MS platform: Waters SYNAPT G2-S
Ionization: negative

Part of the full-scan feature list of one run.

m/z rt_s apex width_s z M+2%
377.177 172 3.4e2 7 - -
269.066 172 2.8e2 9 - -
279.124 172 2.4e2 8 - -
266.994 173 4.0e3 11 1 -
480.003 173 1.9e3 8 - -
205.108 173 1.6e3 4 - -
446.993 173 1.4e3 10 - -
427.197 173 1.0e3 4 - -
283.155 173 7.3e2 7 - -
495.975 173 6.2e2 11 - -
636.174 173 5.4e2 4 - -
614.195 173 4.6e2 7 - -
647.202 173 4.2e2 6 - -
462.969 173 3.5e2 6 - -
387.166 173 3.5e2 15 - -
319.139 174 4.2e3 4 1 -
223.061 174 2.5e3 4 - -
547.145 174 2.4e3 4 - -
229.108 174 2.4e3 4 - -
335.170 174 2.0e3 6 - -
132.045 174 1.6e3 11 - -
435.224 174 1.4e3 7 - -
420.093 174 5.6e2 6 - -
535.111 174 5.1e2 14 - -
252.086 174 5.0e2 13 - -
404.173 174 4.9e2 6 - -
153.091 174 4.2e2 13 - -
688.223 175 1.5e3 4 - -
289.038 175 7.8e2 13 - -
296.008 175 4.5e2 6 - -
696.042 175 4.3e2 6 - -
526.037 175 2.9e2 10 - -
691.098 176 3.0e3 6 1 -
431.097 176 2.4e3 5 - -
680.070 176 2.1e3 6 1 -
477.103 176 2.0e3 5 - -
463.087 176 1.5e3 7 - -
847.266 176 1.4e3 5 1 -
193.050 176 1.4e3 6 - -
663.192 176 1.3e3 4 - -
849.280 176 1.2e3 7 - -
713.080 176 1.0e3 6 - -
183.102 176 1.0e3 5 - -
513.067 176 7.6e2 5 - -
545.004 176 5.6e2 6 - -
375.155 176 2.3e2 12 - -
119.050 178 3.0e3 5 - -
307.139 178 2.1e3 5 - -
633.123 178 1.5e3 6 - -
688.096 178 1.4e3 4 - -
284.032 178 1.4e3 6 - -
346.096 178 1.3e3 5 - -
597.163 178 1.1e3 6 - -
204.067 178 1.1e3 5 - -
440.156 178 8.2e2 8 - -
145.014 178 6.6e2 6 - -
626.148 178 4.1e2 11 - -
365.144 178 3.9e2 8 - -
254.982 178 3.2e2 24 - -
416.192 179 4.1e3 7 - -
364.180 179 2.3e3 12 - -
256.119 179 2.0e3 7 - -
359.133 179 1.4e3 5 - -
424.159 179 6.8e2 4 - -
329.123 179 4.0e2 7 - -
651.120 179 2.7e2 16 - -
279.018 179 2.4e2 12 - -
155.107 180 3.0e3 5 1 -
416.157 180 2.6e3 6 - -
595.131 180 1.5e3 5 - -
427.197 180 1.2e3 7 - -
452.100 180 9.9e2 7 - -
196.061 180 9.4e2 4 - -
285.040 180 7.9e2 3 - -
225.113 180 6.0e2 8 - -
377.183 180 5.9e2 9 - -
383.133 180 5.9e2 5 - -
428.199 180 5.8e2 11 - -
685.174 180 5.8e2 7 - -
483.033 180 4.7e2 7 - -
492.157 180 2.8e2 7 - -
239.090 181 3.8e3 4 - -
283.061 181 3.5e3 4 - -
203.082 181 1.1e3 4 - -
268.037 181 9.7e2 3 - -
255.063 181 6.6e2 5 - -
463.124 181 4.3e2 10 - -
299.150 181 3.8e2 7 - -
257.102 181 3.7e2 6 - -
428.043 181 3.0e2 23 - -
189.989 181 2.1e2 20 - -
120.045 182 2.8e3 4 - -
319.139 182 2.6e3 6 - -
318.138 182 1.6e3 4 - -
303.108 182 1.5e3 8 - -
136.040 182 1.3e3 4 - -
187.097 182 7.4e2 5 - -
247.018 182 5.8e2 6 - -
326.159 182 2.4e2 6 - -
617.152 183 7.9e2 3 - -
215.129 183 7.2e2 10 - -
331.140 183 5.2e2 6 - -
301.085 183 4.6e2 6 - -
451.119 183 4.1e2 11 - -
449.073 183 3.0e2 4 - -
358.199 183 2.7e2 4 - -
397.150 184 2.4e3 4 1 -
403.161 184 2.1e3 5 - -
387.106 184 2.1e3 4 - -
287.150 184 1.8e3 5 1 -
253.035 184 1.7e3 10 1 -
271.061 184 1.5e3 4 - -
129.091 184 1.5e3 5 - -
309.100 184 1.4e3 7 - -
305.160 184 1.2e3 4 - -
294.098 184 1.2e3 4 - -
407.088 184 8.7e2 3 - -
295.129 184 8.2e2 4 - -
130.998 184 7.9e2 9 - -
103.003 184 5.8e2 23 - -
173.118 184 4.9e2 4 - -
250.108 184 4.1e2 10 - -
160.039 184 3.9e2 17 - -
399.038 184 3.3e2 12 - -
405.176 184 3.1e2 22 - -
321.149 184 2.7e2 9 - -
477.100 184 2.6e2 6 - -
199.097 185 4.0e3 4 1 -
289.165 185 3.4e3 8 1 -
383.159 185 1.9e3 4 - -
365.182 185 1.4e3 4 - -
258.134 185 1.3e3 6 - -
272.023 185 1.2e3 4 - -
380.175 185 1.1e3 9 - -
536.131 185 6.3e2 6 1 -
265.118 185 6.1e2 4 - -
313.165 185 6.1e2 19 - -
503.158 185 6.0e2 7 - -
398.113 185 5.2e2 4 - -
443.192 185 3.4e2 8 - -
524.216 185 3.2e2 10 - -
257.080 185 2.8e2 6 - -
427.160 185 2.5e2 4 - -
299.105 185 2.4e2 11 - -
275.103 186 2.8e3 4 - -
240.124 186 2.8e3 5 - -
359.134 186 1.9e3 5 - -
405.119 186 1.4e3 7 - -
223.061 186 1.3e3 5 - -
518.166 186 1.2e3 4 1 -
413.146 186 1.1e3 6 - -
231.087 186 7.2e2 6 - -
218.084 186 7.1e2 6 - -
302.056 186 6.7e2 6 - -
342.100 186 5.0e2 9 - -
101.024 186 4.5e2 24 - -
333.119 186 3.6e2 5 - -
429.079 186 3.3e2 13 - -
301.130 186 3.3e2 9 - -
150.092 186 3.0e2 12 - -
433.077 187 2.3e3 5 - -
451.125 187 1.9e3 5 1 -
209.045 187 1.6e3 4 - -
375.129 187 1.5e3 6 - -
373.150 187 7.5e2 8 - -
247.006 187 6.3e2 9 - -
229.107 187 5.1e2 9 - -
471.184 187 2.4e2 9 - -
307.176 189 1.6e3 5 - -
211.060 189 1.2e3 5 - -
151.039 189 4.2e2 22 - -
192.066 189 3.1e2 8 - -
239.130 189 3.0e2 10 - -
447.187 189 2.7e2 10 - -
309.134 189 2.6e2 18 - -
257.139 189 2.1e2 8 - -
262.112 190 2.4e3 4 - -
133.069 190 7.4e2 7 - -
431.191 190 6.0e2 12 - -
433.206 190 4.9e2 17 - -
489.142 190 4.7e2 10 - -
124.007 190 4.6e2 6 - -
409.169 190 4.2e2 3 - -
334.132 190 4.2e2 14 - -
315.181 190 3.7e2 18 - -
336.148 190 3.2e2 8 - -
372.150 190 2.6e2 11 - -
391.198 190 2.3e2 12 - -
248.092 191 3.4e3 4 - -
418.208 191 1.3e3 7 - -
243.123 191 1.1e3 11 - -
382.190 191 9.5e2 3 - -
415.122 191 8.2e2 3 - -
253.057 191 8.0e2 4 - -
445.210 191 4.4e2 20 - -
343.139 191 3.8e2 16 - -
181.050 191 3.8e2 14 - -
489.136 191 3.5e2 13 - -
238.109 191 3.4e2 6 - -
343.103 191 3.3e2 7 - -
185.117 191 3.0e2 13 - -
681.205 191 2.8e2 6 - -
439.160 192 2.3e3 4 1 -
236.093 192 2.0e3 4 - -
383.132 192 2.0e3 4 - -
171.102 192 1.6e3 5 - -
365.181 192 1.5e3 4 - -
272.054 192 1.1e3 4 - -
417.212 192 1.1e3 5 - -
128.035 192 9.1e2 4 - -
226.108 192 7.4e2 3 - -
273.170 192 7.0e2 4 - -
404.195 192 5.2e2 11 - -
285.171 192 4.3e2 14 - -
261.133 192 3.5e2 5 - -
190.017 192 3.5e2 30 - -
449.202 192 2.9e2 10 - -
390.184 192 2.9e2 6 - -
282.097 192 2.8e2 11 - -
264.128 192 2.3e2 7 - -
295.154 192 2.1e2 6 - -
186.055 193 2.5e3 4 - -
637.141 193 2.2e3 11 1 12
585.218 193 2.0e3 3 - -
217.144 193 1.8e3 4 - -
319.069 193 1.4e3 3 - -
405.210 193 7.7e2 8 - -
453.176 193 6.0e2 6 - -
212.093 193 5.4e2 7 - -
305.112 193 3.9e2 7 - -
135.044 193 2.2e2 8 - -
359.171 194 4.4e3 4 1 -
347.171 194 3.6e3 5 1 -
461.072 194 1.3e3 4 - -
333.191 194 5.6e2 13 - -
306.137 194 5.3e2 11 - -
260.150 194 5.1e2 5 - -
285.040 194 4.8e2 6 - -
375.163 194 4.7e2 21 - -
598.120 194 3.3e2 15 - -
236.054 194 3.1e2 9 - -
271.155 195 3.9e3 4 - -
385.150 195 1.6e3 5 - -
193.035 195 1.0e3 5 - -
409.224 195 9.3e2 4 - -
508.223 195 8.4e2 11 - -
306.995 195 7.6e2 20 - -
186.112 195 7.5e2 8 - -
665.290 195 7.2e2 8 - -
213.075 195 6.9e2 4 - -
379.197 195 6.5e2 4 - -
308.153 195 5.9e2 9 - -
225.112 195 3.5e2 8 - -
311.149 195 3.4e2 19 - -
284.150 195 3.0e2 7 - -
274.012 195 3.0e2 19 - -
439.086 195 2.2e2 7 - -
349.188 195 2.2e2 6 - -
175.024 196 3.8e3 9 - -
113.024 196 3.3e3 5 - -
435.224 196 2.4e3 4 1 -
333.155 196 1.1e3 3 - -
127.076 196 7.5e2 3 - -
250.144 196 7.5e2 4 - -
335.170 196 5.0e2 3 - -
306.141 196 4.5e2 5 - -
829.258 196 4.0e2 4 - -
416.195 196 2.8e2 4 - -
239.035 196 2.6e2 5 - -
415.197 196 2.2e2 12 - -
258.134 197 2.8e3 6 - -
267.030 197 2.6e3 6 1 -
238.072 197 1.7e3 5 - -
415.160 197 6.1e2 9 - -
511.050 197 4.1e2 5 - -
475.087 197 3.1e2 7 - -
419.154 197 2.9e2 7 - -
402.994 197 2.6e2 30 - -
343.914 197 2.4e2 7 - -
359.134 198 3.8e3 5 - -
467.060 198 3.0e3 5 1 -
418.208 198 1.6e3 4 - -
278.105 198 1.2e3 11 - -
407.193 198 8.9e2 6 - -
287.187 198 8.1e2 5 - -
891.162 198 7.2e2 5 - -
346.133 198 6.6e2 24 - -
483.032 198 6.0e2 6 - -
429.176 198 3.5e2 28 - -
137.060 198 2.2e2 17 - -
419.098 200 3.9e3 4 - -
223.108 200 2.1e3 5 - -
607.131 200 1.3e3 16 1 -
419.227 200 1.2e3 4 - -
433.114 200 9.4e2 5 - -
425.181 200 7.6e2 6 - -
245.140 200 5.5e2 10 - -
447.225 200 5.1e2 7 - -
665.281 200 4.7e2 7 - -
227.038 200 4.1e2 30 - -
183.103 200 4.0e2 7 - -
545.163 200 4.0e2 8 - -
543.046 200 2.7e2 10 - -
497.070 201 4.4e3 6 - -
248.092 201 2.2e3 5 - -
383.132 201 2.2e3 5 - -
301.144 201 1.4e3 7 - -
923.259 201 8.3e2 6 - -
499.157 201 7.4e2 10 - -
267.123 201 3.7e2 9 - -
179.054 201 2.9e2 9 - -
277.129 202 4.2e3 7 1 -
261.007 202 1.7e3 28 1 -
115.003 202 1.4e3 5 - -
706.247 202 1.4e3 4 - -
429.213 202 7.4e2 8 1 -
474.211 202 4.4e2 4 - -
301.057 202 4.2e2 21 - -
325.094 202 4.0e2 5 - -
116.928 202 2.3e2 11 - -
214.965 202 2.3e2 28 - -
175.024 203 4.2e3 4 - -
524.154 203 2.7e3 4 - -
451.127 203 2.5e3 3 - -
242.996 203 1.7e3 16 1 20
306.007 203 1.6e3 4 1 -
331.139 203 1.6e3 4 - -
248.005 203 1.6e3 19 - -
119.049 203 8.2e2 5 - -
197.081 203 8.1e2 8 - -
131.050 203 8.1e2 4 - -
497.126 203 6.7e2 4 - -
291.180 203 2.3e2 7 - -
459.094 204 1.4e3 5 - -
274.069 204 1.3e3 6 - -
381.013 204 1.0e3 30 - -
301.167 204 8.9e2 12 - -
336.040 204 8.7e2 6 - -
275.103 204 8.5e2 4 - -
388.178 204 7.4e2 5 - -
412.107 204 6.1e2 4 - -
441.175 204 5.9e2 15 - -
392.111 204 5.3e2 4 - -
359.169 204 4.4e2 5 - -
283.154 204 4.3e2 21 - -
185.081 205 2.3e3 4 - -
321.155 205 1.7e3 6 - -
616.274 205 1.7e3 4 - -
219.069 205 1.4e3 4 - -
461.071 205 1.2e3 7 1 -
237.113 205 1.0e3 4 - -
301.165 205 9.8e2 12 - -
137.096 205 6.7e2 4 - -
269.139 205 4.4e2 8 - -
279.121 205 2.3e2 10 - -
247.154 206 4.3e3 3 - -
455.189 206 3.6e3 7 1 -
282.133 206 7.5e2 7 - -
389.181 206 6.6e2 11 - -
317.196 206 5.8e2 9 - -
418.210 206 5.2e2 8 - -
236.093 206 5.1e2 4 - -
815.405 206 4.7e2 4 - -
253.070 206 3.0e2 6 - -
814.377 206 2.6e2 6 - -
186.113 207 1.5e3 4 - -
377.144 207 1.5e3 7 1 -
244.082 207 1.3e3 6 - -
264.123 207 9.3e2 4 - -
200.092 207 8.7e2 4 - -
215.128 207 6.3e2 4 - -
321.118 207 2.7e2 6 - -
150.092 207 2.5e2 6 - -
489.104 208 1.9e3 5 - -
265.144 208 1.8e3 6 - -
319.140 208 1.5e3 5 - -
393.125 208 5.2e2 4 - -
159.030 208 2.9e2 8 - -
285.039 208 2.8e2 9 - -
478.079 208 2.4e2 9 - -
167.071 208 2.1e2 12 - -
471.091 209 4.4e3 5 1 -
859.300 209 3.6e3 5 - -
687.158 209 3.1e3 5 - -
141.091 209 2.8e3 5 - -
606.259 209 2.2e3 7 1 -
237.040 209 2.0e3 6 - -
798.397 209 2.0e3 7 1 -
218.049 209 1.9e3 18 1 -
668.165 209 1.7e3 5 1 -
647.231 209 1.7e3 5 - -
315.087 209 1.4e3 5 - -
256.156 209 1.1e3 4 - -
628.240 209 9.6e2 10 1 -
813.283 209 9.0e2 5 - -
813.370 209 8.7e2 6 - -
229.087 209 7.3e2 5 - -
339.055 209 3.9e2 18 - -
485.180 209 3.3e2 7 - -
333.191 209 3.1e2 7 - -
